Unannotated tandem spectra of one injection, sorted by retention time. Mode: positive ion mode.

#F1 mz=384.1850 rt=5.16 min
VS over 50%: 184.074, 114.091
S 20 to 50%: 184.085, 104.106, 114.097, 100.112, 212.172, 104.114
M 5 to 20%: 366.220, 212.159, 326.284, 167.076, 193.140, 210.148, 322.262, 230.221, 292.190, 201.151, 220.030, 213.205, 227.180, 133.083, 81.072, 100.107, 196.177, 166.123, 175.082, 112.115

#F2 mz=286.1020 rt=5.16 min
VS over 50%: 144.082
S 20 to 50%: 189.145, 269.108, 204.984, 169.083
M 5 to 20%: 226.051, 160.992, 105.042, 284.121, 205.135, 123.048, 128.061, 269.127, 165.098, 244.114, 258.085, 205.065, 220.005, 131.073, 215.118, 143.066, 180.081, 98.979, 159.032, 172.073, 241.093, 190.090, 214.163

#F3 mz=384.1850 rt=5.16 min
VS over 50%: 114.091
S 20 to 50%: 212.170, 184.072, 100.113, 349.207, 196.171, 184.082, 155.131, 134.132, 229.145, 303.118, 212.183, 149.029, 327.138, 104.105
M 5 to 20%: 104.111, 303.147, 201.048, 155.109, 296.174, 184.087, 131.124, 285.105, 210.155, 296.200, 327.282, 201.149, 100.107

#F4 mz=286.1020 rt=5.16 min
VS over 50%: 169.076, 269.102, 214.060, 147.118, 209.074, 150.033
S 20 to 50%: 98.003, 153.018, 185.097, 118.071, 95.086, 144.079, 161.101, 157.089, 175.008, 228.178, 238.092, 167.097, 213.141, 150.092, 121.033, 246.147, 105.070, 107.074, 204.978, 228.901, 245.128, 110.067

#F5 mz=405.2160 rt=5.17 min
VS over 50%: 365.191, 149.024
S 20 to 50%: 365.204, 215.098, 222.194, 263.099, 365.147, 362.066, 342.215, 331.283, 237.154, 324.127, 143.077, 367.225, 388.249, 388.188, 207.068, 150.063, 296.735, 323.194, 145.098, 114.092, 128.073, 261.110, 313.151, 143.036, 289.159, 323.222

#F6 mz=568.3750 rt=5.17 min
VS over 50%: 341.208, 129.066, 404.252, 399.232, 341.226
S 20 to 50%: 112.110, 363.236, 275.202, 147.072, 129.077, 486.181, 324.176, 260.198, 394.026, 421.267, 324.190, 184.076, 312.098, 239.048, 529.748, 195.140, 212.159, 207.067, 147.082, 98.105, 547.304, 135.080, 297.166

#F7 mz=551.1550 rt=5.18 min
VS over 50%: 347.125, 463.130, 95.094, 181.130, 181.148, 303.079, 534.330
S 20 to 50%: 149.026, 412.404, 214.127, 115.102, 381.202, 307.863, 473.688, 116.076, 260.168, 358.222, 205.048, 497.167, 504.159, 421.134, 460.257, 189.053, 242.167, 411.141, 495.196, 533.263, 534.096

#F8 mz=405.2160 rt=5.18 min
VS over 50%: 138.097, 405.211, 232.182, 365.213, 207.059, 362.292, 194.068
S 20 to 50%: 289.125, 279.112, 312.276, 159.120, 250.181, 328.214, 367.212, 215.083, 212.168, 99.008, 229.049, 123.079, 347.143, 191.025, 243.121, 114.085, 261.064, 214.128, 276.209, 180.137, 288.203

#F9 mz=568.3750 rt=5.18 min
VS over 50%: 421.284, 130.058, 551.288, 341.205, 261.128, 268.714, 145.059
S 20 to 50%: 114.114, 284.102, 178.096, 100.109, 300.270, 386.191, 551.254, 112.114, 439.297, 324.174, 216.129, 568.372, 129.065, 275.198, 324.196, 402.197, 403.269, 168.042, 381.309, 292.229, 323.189

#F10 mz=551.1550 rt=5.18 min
VS over 50%: 387.661, 405.242, 129.058, 463.124, 225.098, 207.068, 436.266, 427.989, 403.762, 262.115, 213.200, 145.112, 491.304, 288.154
S 20 to 50%: 454.226, 480.238, 316.119, 423.264, 534.294, 245.090, 371.138, 470.182, 515.141, 189.057, 405.775, 278.143, 315.107, 265.116

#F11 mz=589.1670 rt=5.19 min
VS over 50%: 357.026, 455.099
S 20 to 50%: 358.033, 571.158, 437.079, 357.012, 572.358, 345.134, 375.031, 306.105, 513.568, 398.043, 572.285
M 5 to 20%: 432.220, 415.055, 205.072, 410.204, 530.682, 415.214, 454.339, 145.121, 397.040, 418.146, 488.154, 467.810, 531.139, 580.330, 133.084

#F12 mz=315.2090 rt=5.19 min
VS over 50%: 114.089
M 5 to 20%: 275.125, 158.094, 109.109, 115.088, 242.033, 175.115, 130.105, 159.080, 257.194, 233.168, 112.088, 119.086, 216.158, 96.091, 256.192, 158.087, 149.127, 153.059, 204.104, 142.997, 147.078, 287.110, 229.127, 298.186
W up to 5%: 149.081, 223.111, 285.144

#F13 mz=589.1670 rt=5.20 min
VS over 50%: 357.017, 473.103
S 20 to 50%: 522.022, 207.069, 149.027, 568.291, 437.074, 415.064, 350.929, 301.160, 307.141, 473.113, 384.148, 528.299, 136.070, 363.160, 461.269, 229.122, 511.235, 455.114, 531.911, 572.212, 265.111, 428.216, 237.127, 133.082, 160.088, 233.175

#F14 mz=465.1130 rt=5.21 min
VS over 50%: 251.094
M 5 to 20%: 149.022, 252.098, 207.065, 229.050, 399.129, 194.051, 193.048
W up to 5%: 210.135, 265.113, 237.071, 252.088, 407.110, 259.083, 208.073, 378.212, 208.082, 391.215, 191.120, 193.056, 419.190, 255.092, 145.053, 153.091, 206.031, 196.137, 215.026, 161.135

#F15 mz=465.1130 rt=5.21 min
VS over 50%: 251.093
S 20 to 50%: 193.053
M 5 to 20%: 252.093, 332.041, 265.099, 207.082, 261.956, 379.055, 126.097, 189.059
W up to 5%: 339.134, 406.191, 208.028, 378.229, 429.226, 114.098, 255.084, 207.067, 324.143, 195.086, 193.041, 131.086, 178.092, 422.222, 114.104, 149.021, 228.137, 177.021

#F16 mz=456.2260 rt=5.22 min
VS over 50%: 207.066, 424.220, 149.030
S 20 to 50%: 425.228, 149.020, 284.174, 112.113, 284.147, 456.226
M 5 to 20%: 208.072, 162.092, 424.238, 285.168, 425.216, 208.151, 343.161, 70.069, 285.155, 430.063, 111.938, 109.101, 208.062, 410.210, 123.076, 265.115, 254.225, 375.122, 201.114

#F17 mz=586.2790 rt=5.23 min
VS over 50%: 528.262
S 20 to 50%: 156.101, 529.272, 282.134, 586.272, 529.250
M 5 to 20%: 305.093, 138.094, 300.141, 362.672, 282.142, 569.331, 207.074, 328.120, 168.023, 186.117, 430.204, 455.111, 472.232, 213.159, 300.131, 388.454, 510.249, 514.324, 370.236, 383.211, 267.185, 329.071

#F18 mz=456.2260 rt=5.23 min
VS over 50%: 424.228, 207.067
S 20 to 50%: 425.230
M 5 to 20%: 284.154, 316.186, 150.023, 285.154, 425.246, 174.087, 149.027, 149.017, 223.114, 133.086, 168.032, 208.067, 279.208, 201.098, 247.186, 260.119, 208.059, 395.198, 164.074, 245.157, 231.090, 262.200, 265.167, 370.200, 107.092

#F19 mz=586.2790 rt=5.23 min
VS over 50%: 528.269, 529.261, 300.144
S 20 to 50%: 282.135, 156.103, 138.093, 578.366, 510.209, 528.233, 314.155, 529.280, 358.190, 303.047
M 5 to 20%: 483.843, 226.187, 241.150, 107.051, 488.298, 303.159, 214.146, 282.153, 309.147, 439.134, 569.224, 442.298, 251.104, 458.389, 300.130

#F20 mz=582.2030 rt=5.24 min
VS over 50%: 510.389, 268.219, 454.330, 437.838
S 20 to 50%: 228.162, 573.913, 114.090, 341.248, 438.342, 453.836, 446.365, 453.342, 437.861, 565.294, 574.410, 114.098, 358.265, 388.295, 508.875, 517.868, 501.887, 509.879, 324.768, 511.367, 322.256, 381.298, 261.175, 443.257

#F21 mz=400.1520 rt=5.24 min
VS over 50%: 220.119, 238.128, 140.055
S 20 to 50%: 207.061, 126.045, 126.036
M 5 to 20%: 149.022, 178.063, 208.074, 239.128, 238.154, 121.102, 253.156, 319.206, 251.105, 188.144, 243.043, 134.091, 318.164, 135.085, 164.055, 139.071, 221.129, 359.188, 212.108, 221.118, 150.026, 229.047

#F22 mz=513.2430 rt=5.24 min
VS over 50%: 351.215
S 20 to 50%: 207.066
M 5 to 20%: 224.101, 365.061, 513.239, 235.157, 495.267, 392.220, 463.078, 337.740, 309.157, 397.809, 477.241, 311.160, 331.178, 352.219, 218.198, 220.191, 453.243, 298.188, 496.314, 397.176, 184.141, 234.124, 363.145, 380.112, 125.003, 410.819

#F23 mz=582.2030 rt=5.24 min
VS over 50%: 510.873, 437.851, 114.094, 501.376, 573.919, 438.340, 341.243, 337.229, 466.160
S 20 to 50%: 390.309, 323.239, 325.259, 396.807, 454.333, 437.832, 574.404, 510.381, 501.868, 320.112, 510.367, 340.257, 502.886, 127.075, 435.340, 228.159, 444.817, 453.354, 444.837

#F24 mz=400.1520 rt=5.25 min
VS over 50%: 220.115, 238.125, 238.154
S 20 to 50%: 140.053, 220.123, 126.037, 237.148, 126.046, 266.119, 149.028, 208.072, 238.140, 286.162, 165.064
M 5 to 20%: 149.019, 121.105, 319.167, 169.116, 157.056, 221.115, 207.064, 273.180, 306.673, 79.059, 359.177, 107.096, 121.003, 261.169

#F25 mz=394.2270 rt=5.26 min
VS over 50%: 151.146, 335.178, 296.190, 324.175, 212.167, 151.153, 161.103, 376.252
S 20 to 50%: 279.128, 212.177, 261.185, 249.153, 265.149, 109.106, 269.098, 163.134, 262.175, 294.181, 348.178, 213.166, 184.071, 371.770, 337.127, 149.022, 153.098, 312.162, 238.141, 101.107

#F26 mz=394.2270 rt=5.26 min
VS over 50%: 151.146, 376.285, 207.070, 349.206, 348.183, 376.154, 324.175, 93.075, 225.128
S 20 to 50%: 164.069, 336.196, 224.163, 289.184, 152.107, 114.092, 274.100, 130.057, 270.149, 349.253, 176.115, 202.134, 278.194, 296.188, 95.090, 146.105, 267.113, 221.097, 260.163

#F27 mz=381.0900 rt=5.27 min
VS over 50%: 149.024
S 20 to 50%: 207.066
M 5 to 20%: 189.056, 129.057
W up to 5%: 212.161, 150.034, 157.054, 301.142, 269.161, 257.165, 277.071, 251.191, 150.022, 208.068, 121.029, 300.127, 93.074, 188.079, 295.117, 276.075, 199.145, 179.106, 248.207, 191.068, 175.044, 233.121, 128.060, 265.034

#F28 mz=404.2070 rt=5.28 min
VS over 50%: 285.128, 213.077, 257.202, 347.158, 154.128, 342.211, 404.205, 345.160, 98.103, 123.077, 161.104, 293.130, 131.086, 209.130, 347.141, 149.026, 136.093, 162.998, 141.033
S 20 to 50%: 265.113, 169.112, 387.184, 207.065, 319.128, 148.071, 149.018, 197.129, 269.128

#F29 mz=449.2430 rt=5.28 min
VS over 50%: 198.162, 287.054, 175.119, 431.307, 303.148, 280.095, 307.157, 138.984, 147.076, 304.194
S 20 to 50%: 135.083, 124.099, 157.106, 99.104, 114.091, 210.094, 303.157, 368.154, 162.108, 409.120, 210.158, 289.066, 147.010, 191.075, 206.108, 290.146, 296.209, 222.160

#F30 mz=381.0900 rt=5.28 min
VS over 50%: 149.024
S 20 to 50%: 207.066
M 5 to 20%: 189.054
W up to 5%: 190.065, 265.041, 150.031, 364.232, 320.091, 265.121, 293.176, 233.124, 212.174, 133.104, 340.155, 116.069, 208.077, 248.151, 363.180, 129.051, 338.211, 212.166, 323.203, 87.048, 226.116, 321.165, 134.095, 211.105, 346.132

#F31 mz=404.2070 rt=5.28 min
VS over 50%: 207.072
S 20 to 50%: 177.127, 173.070, 388.212, 131.089, 136.066, 248.092, 387.270, 213.070, 258.209, 135.079, 70.065, 242.913, 162.055, 337.200, 83.092, 149.023, 206.087, 213.084, 216.192, 364.193, 347.148, 332.212, 243.062, 159.109, 191.013, 224.065, 180.135

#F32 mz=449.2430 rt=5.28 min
VS over 50%: 336.981, 287.056, 357.213
S 20 to 50%: 91.057, 403.116, 123.089, 316.218, 332.254, 160.082, 144.065, 220.125, 114.097, 431.187, 431.266, 366.168, 393.697, 173.098, 133.065, 376.174, 362.048, 206.153, 272.138, 405.270, 440.496, 391.225, 142.104, 309.252, 210.159

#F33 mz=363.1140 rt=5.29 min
VS over 50%: 247.054, 192.108, 304.145, 257.106, 327.132, 345.163, 281.159, 281.142, 112.080, 114.089, 204.134, 275.165, 152.041, 137.047, 197.185, 252.070, 323.165, 83.088, 280.167
S 20 to 50%: 303.119, 157.089, 235.179, 263.149, 251.091, 151.082, 345.150, 346.182, 157.081

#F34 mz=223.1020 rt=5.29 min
VS over 50%: 91.056, 119.087, 121.102
S 20 to 50%: 97.970, 97.950, 209.114, 105.072, 107.086, 208.115, 182.095, 97.073, 144.096, 96.944, 208.104, 79.058, 150.104, 93.066, 207.097
M 5 to 20%: 119.095, 193.083, 193.019, 131.040, 183.076, 119.079, 140.972, 159.120, 161.114, 180.094

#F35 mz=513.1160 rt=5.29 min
VS over 50%: 247.058
M 5 to 20%: 275.137, 207.072, 402.223, 242.144, 483.126, 468.244, 153.090, 179.057, 309.175, 386.126, 496.321, 228.140, 368.206, 410.301, 415.202, 453.331, 167.058, 167.152, 191.111, 291.121, 351.203, 469.154, 219.076, 404.280, 463.275, 495.323, 138.049

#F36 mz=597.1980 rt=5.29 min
VS over 50%: 184.073
S 20 to 50%: 383.182, 301.094, 263.064, 176.125, 132.088, 437.218, 315.127, 516.366, 140.073, 579.276, 225.076, 263.126, 361.220, 453.348, 149.031, 411.128, 164.070, 227.172, 295.201, 375.088, 371.234, 454.350, 507.145, 283.170, 452.257, 130.060, 241.162

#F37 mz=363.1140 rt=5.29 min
VS over 50%: 149.028, 281.188, 247.059, 157.086, 345.176, 263.151, 126.097
S 20 to 50%: 281.151, 275.185, 263.184, 281.177, 107.084, 207.066, 280.161, 235.141, 154.030, 169.069, 248.110, 235.125, 109.078, 153.085, 104.111, 240.078, 164.077, 95.087, 150.056, 281.162, 282.172

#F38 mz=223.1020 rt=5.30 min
VS over 50%: 91.053, 106.080, 135.076, 107.083, 195.108
S 20 to 50%: 144.089, 149.100, 93.980, 208.103, 209.130, 119.089, 93.067, 105.073, 117.071, 165.028, 93.075, 103.064, 113.950, 152.067, 195.100, 181.087, 105.065, 159.120, 99.013, 96.937, 141.965, 97.969, 107.071

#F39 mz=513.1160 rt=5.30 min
VS over 50%: 247.059
S 20 to 50%: 289.071
M 5 to 20%: 247.047, 207.071, 279.155, 244.169, 504.419, 248.058, 406.097, 427.964, 215.038, 226.086, 298.138, 351.221, 201.129, 249.160, 382.122
W up to 5%: 264.082, 184.091, 367.088, 240.163, 324.240, 496.375, 496.204, 381.152, 400.242, 112.112, 461.168

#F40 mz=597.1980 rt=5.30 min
VS over 50%: 184.080
S 20 to 50%: 539.177, 210.147, 385.238, 579.309, 441.347, 580.195, 274.183, 245.192, 265.097, 133.071, 257.063, 265.124, 418.308, 488.108, 279.087, 357.092, 448.109, 539.149
M 5 to 20%: 207.062, 382.123, 413.235, 553.322, 565.301, 253.081, 432.214, 184.071, 302.214

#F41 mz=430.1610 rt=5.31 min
VS over 50%: 207.064, 265.105, 265.120, 114.093
S 20 to 50%: 412.297
M 5 to 20%: 120.083, 189.053, 384.179, 384.166, 207.083, 211.098, 149.025, 150.146, 182.994, 275.105, 325.165, 264.055, 266.107, 303.131, 349.077, 389.194, 149.095, 323.089, 115.066, 159.007, 162.052, 165.098, 215.054

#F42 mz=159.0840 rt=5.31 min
VS over 50%: 129.075
S 20 to 50%: 131.083, 128.057, 115.050
M 5 to 20%: 117.068, 116.055, 105.072, 91.054, 119.083, 78.052, 115.064, 117.060, 145.059, 90.052, 93.071, 92.061, 90.047, 81.047, 58.070, 114.026, 117.050, 143.075, 145.069, 79.050, 127.053, 129.053, 79.059, 102.044

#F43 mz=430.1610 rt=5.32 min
VS over 50%: 207.067, 265.107
S 20 to 50%: 114.095, 189.058, 120.082, 115.095
M 5 to 20%: 240.113, 120.092, 239.217, 349.223, 386.285, 211.096, 430.156, 212.103, 283.152, 120.076, 183.100, 206.163, 281.155, 384.173, 412.202, 227.223, 353.082, 189.088, 351.186, 412.225, 241.159, 349.127

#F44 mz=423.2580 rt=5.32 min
VS over 50%: 130.049, 277.221
S 20 to 50%: 147.076, 129.068, 182.155, 84.043, 129.061
M 5 to 20%: 135.084, 99.084, 161.137, 277.208, 151.112, 163.113, 147.086, 278.219, 102.061, 323.127, 147.119, 101.072, 177.131, 291.139, 109.101, 135.076, 151.121, 93.072, 149.133, 179.139, 114.092

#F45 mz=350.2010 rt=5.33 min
VS over 50%: 168.105, 213.197, 114.095, 149.031, 350.198, 297.155, 264.114, 333.165, 293.138, 121.104, 100.040, 149.071, 315.222
S 20 to 50%: 162.095, 293.222, 131.082, 268.118, 193.060, 133.100, 193.047, 275.126, 233.164, 124.113, 198.017, 291.161, 289.047, 123.038, 333.230

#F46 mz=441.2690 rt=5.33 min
VS over 50%: 130.050, 352.251, 243.104
S 20 to 50%: 147.076, 370.258, 129.065, 277.219, 130.057, 114.091, 84.048, 244.105
M 5 to 20%: 165.129, 256.193, 259.210, 337.139, 210.149, 338.160, 135.119, 278.219, 249.231, 147.119, 295.229, 83.063, 149.139, 265.104, 131.055, 135.082, 293.109

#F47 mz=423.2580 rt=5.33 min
VS over 50%: 130.051, 129.067
S 20 to 50%: 147.078, 277.219, 84.045, 151.114
M 5 to 20%: 165.129, 135.078, 161.135, 95.088, 105.068, 83.062, 259.205, 278.221, 107.088, 170.118, 179.150, 294.243, 319.137, 102.056, 135.085, 171.123, 91.057, 133.100, 107.049, 145.102
W up to 5%: 119.083, 291.137

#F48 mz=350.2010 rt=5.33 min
VS over 50%: 291.162, 293.140, 114.089, 155.133, 221.040, 268.131, 232.113, 114.096, 124.114
S 20 to 50%: 206.155, 133.104, 149.028, 280.151, 126.074, 203.159, 97.071, 204.147, 275.113, 319.187, 335.121, 109.064, 251.164, 121.036, 126.094, 184.045, 293.220, 112.111, 204.986

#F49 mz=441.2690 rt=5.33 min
VS over 50%: 130.051
S 20 to 50%: 147.077, 370.258, 129.066, 243.101, 352.249, 277.218, 84.045, 337.144
M 5 to 20%: 256.193, 129.074, 83.060, 165.129, 259.210, 244.106, 147.115, 113.098, 278.228, 121.102, 149.132, 161.136, 238.182
W up to 5%: 294.244, 107.088, 115.094, 101.070, 147.123, 249.228

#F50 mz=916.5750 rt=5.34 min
VS over 50%: 916.576
S 20 to 50%: 899.547
M 5 to 20%: 900.541, 562.733, 341.209, 617.380, 177.112, 133.083, 221.136
W up to 5%: 133.089, 901.589, 131.066, 867.723, 309.194, 778.330, 899.369, 804.543, 219.133, 461.230, 816.097, 243.152, 87.043, 635.282, 898.446, 351.202, 253.148, 366.129, 430.184

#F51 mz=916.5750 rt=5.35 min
VS over 50%: 916.577
S 20 to 50%: 899.560, 899.527
M 5 to 20%: 133.088, 341.201, 131.077, 423.282, 555.172, 125.029, 423.300, 380.234, 899.595, 205.144, 661.936, 227.160, 265.177, 881.599, 401.130, 591.365, 685.975, 402.132, 518.269, 511.258, 594.264, 698.107, 734.331, 808.889, 503.226

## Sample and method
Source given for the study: cover crops
Preparation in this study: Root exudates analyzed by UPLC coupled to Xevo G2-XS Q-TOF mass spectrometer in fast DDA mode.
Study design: Root exudates of about 19 cover crop species were profiled by untapped LC-MS/MS in data-dependent acquisition mode. Each species has about three replicates, alongside pooled QC and blank samples. The design supports comparing exudate profiles between species.
Material: root exudate
Study: CoverCrop RootExudates LCMS/MS DDA
